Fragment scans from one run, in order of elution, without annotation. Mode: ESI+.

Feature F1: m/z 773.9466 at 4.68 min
462.2671	100
498.2881	76
480.2773	65
516.2972	33
463.2702	29
481.2833	25
499.2913	20
517.3008	11
464.2685	9
337.2488	8

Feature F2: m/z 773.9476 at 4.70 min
462.2643	100
480.2797	63
498.2912	59
516.2985	44
481.2812	25
463.2680	24
464.2760	11
499.2793	10
337.2493	9
482.2740	9

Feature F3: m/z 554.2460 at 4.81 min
554.2421	100
536.2411	25
148.0029	13
537.2323	11
484.2542	10
538.2371	9
518.2297	7
500.2169	7
502.2744	7
502.2147	6

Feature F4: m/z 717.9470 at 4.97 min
412.2840	100
430.2941	45
448.3145	32
413.2873	28
466.3157	23
504.2644	21
431.3012	17
448.2844	13
449.3045	11
506.2755	10

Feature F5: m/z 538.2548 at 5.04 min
538.2527	100
520.2491	43
521.2476	20
518.2026	12
148.0003	8
486.2573	8
520.1624	8
502.2303	7
281.2013	5
504.2819	5

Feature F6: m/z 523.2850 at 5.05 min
148.0030	100
486.2582	15
149.9973	12
487.2764	8
149.0018	6
361.2407	5
208.0612	5
161.1290	4
135.1142	4
504.2333	4

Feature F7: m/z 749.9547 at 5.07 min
464.2832	100
465.2864	32
482.2941	27
483.2975	10
466.2795	9
500.3021	8

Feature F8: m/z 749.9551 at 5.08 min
464.2804	100
465.2846	34
482.2947	33
466.2807	12
483.2933	9
500.2965	8
467.2821	5
465.2360	5
501.3127	4

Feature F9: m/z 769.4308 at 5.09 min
464.2819	100
465.2908	24
482.2977	20
483.2958	11
498.2970	9
466.2768	8
522.2831	8
500.3039	7
418.3312	6
520.2740	6

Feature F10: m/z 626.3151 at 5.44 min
623.0358	100
624.0367	49
622.9715	15
542.0010	15
559.0302	15
541.0020	13
622.0115	10
622.0453	10
393.9689	9
416.9618	9

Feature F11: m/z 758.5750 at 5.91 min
184.0722	100
475.1724	27
299.1395	23
157.1335	9
475.1251	7
167.0532	7
133.0729	7
184.9354	7
585.1962	6
251.0780	6

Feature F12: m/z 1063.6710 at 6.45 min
520.3388	100
544.3392	85
1063.6741	41
521.3406	35
545.3414	28
104.1068	16
542.3163	15
184.0723	12
543.3265	6
546.3456	5

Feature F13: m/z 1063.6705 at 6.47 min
520.3417	100
544.3384	63
521.3393	40
545.3380	29
184.0722	17
104.1075	17
542.3030	16
566.3149	10
273.1652	7
543.3078	6

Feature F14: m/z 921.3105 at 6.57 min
282.2787	100
283.2812	26
300.2865	20
518.3185	4
282.2265	3
265.2552	3
301.2997	3

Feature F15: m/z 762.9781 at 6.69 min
184.0769	100
104.1059	67
518.3292	24
760.5759	21
185.0871	10
105.1076	10
459.2325	10
519.3252	9
515.3318	7
201.1444	7

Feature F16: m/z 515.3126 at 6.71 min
104.1071	100
459.2461	72
146.9819	14
313.2707	12
478.3406	8
216.9829	6
478.2641	6
337.2762	5
462.2798	4
104.0849	4

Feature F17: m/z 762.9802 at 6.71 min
184.0741	100
760.5859	27
104.1060	15
185.0772	7
518.3258	6
518.2648	4
519.3534	4
496.3321	4

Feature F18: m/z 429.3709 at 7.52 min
165.0890	100
137.0957	12
166.0952	10
163.0726	8
165.0527	6
205.1177	6
191.0996	5
95.0850	5
95.0491	4
162.9544	3

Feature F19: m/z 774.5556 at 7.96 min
184.0717	100
185.0756	12
146.9831	11
95.0840	5
151.1527	5
125.0032	5
229.0347	5
283.0625	4

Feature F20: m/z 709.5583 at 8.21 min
353.2650	100
379.2806	70
354.2673	22
380.2862	15
184.0736	8
379.2213	3

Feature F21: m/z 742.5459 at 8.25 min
601.5177	100
602.5261	29
742.5505	15
603.5188	11
599.5111	10
380.2917	8
184.0719	8
385.2591	8
339.2862	8
413.2244	7

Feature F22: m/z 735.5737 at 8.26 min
379.2801	100
184.0721	33
380.2842	24

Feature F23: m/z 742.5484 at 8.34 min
601.5190	100
265.2508	88
413.2183	82
602.5189	55
339.2883	42
247.2428	31
415.2140	29
381.2809	24
385.2598	22
357.3039	21

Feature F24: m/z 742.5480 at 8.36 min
601.5196	100
602.5171	48
413.2184	28
742.5474	21
379.2805	20
357.2948	19
415.2164	17
265.2513	16
603.5190	13
602.4418	13

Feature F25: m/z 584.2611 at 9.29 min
299.1376	100
286.1288	24
300.1372	13
584.2629	8
227.1188	8
287.1316	8
269.1010	7
213.1012	5
486.6940	4
271.1024	4

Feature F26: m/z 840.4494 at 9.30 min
184.0710	100
599.5065	24
186.0796	14
601.5099	11
313.2635	10
600.5023	10
651.5377	7
314.2734	6
185.0767	6
104.1112	6

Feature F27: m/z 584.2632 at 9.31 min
299.1375	100
286.1305	26
300.1406	25
227.1155	10
287.1335	10
285.1096	3

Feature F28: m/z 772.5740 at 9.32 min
184.0728	100
184.0465	12
185.0754	11
772.5817	8
126.0201	8
387.2929	7
123.0825	7
629.5392	6
198.0825	5
267.2772	5

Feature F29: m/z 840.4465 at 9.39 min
184.0735	100
599.5110	27
600.5130	19
313.2756	16
123.1190	9
376.2536	9
184.0426	9
185.0655	9
314.2851	8
269.2273	7

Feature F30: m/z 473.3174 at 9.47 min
361.1908	100
305.1269	94
249.0655	51
362.1958	24
250.0734	13
306.1342	13
417.2494	8
249.0304	8
251.0760	5
248.9946	5

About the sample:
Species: Mus musculus
Acquired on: maXis
Health: healthy
Material: gall bladder
Background: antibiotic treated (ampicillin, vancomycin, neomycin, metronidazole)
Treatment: gavage of Glycocholic acid
Method: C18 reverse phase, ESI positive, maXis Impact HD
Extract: methanol-water (7:3)
Title: Antibiotic Mice All Tissue
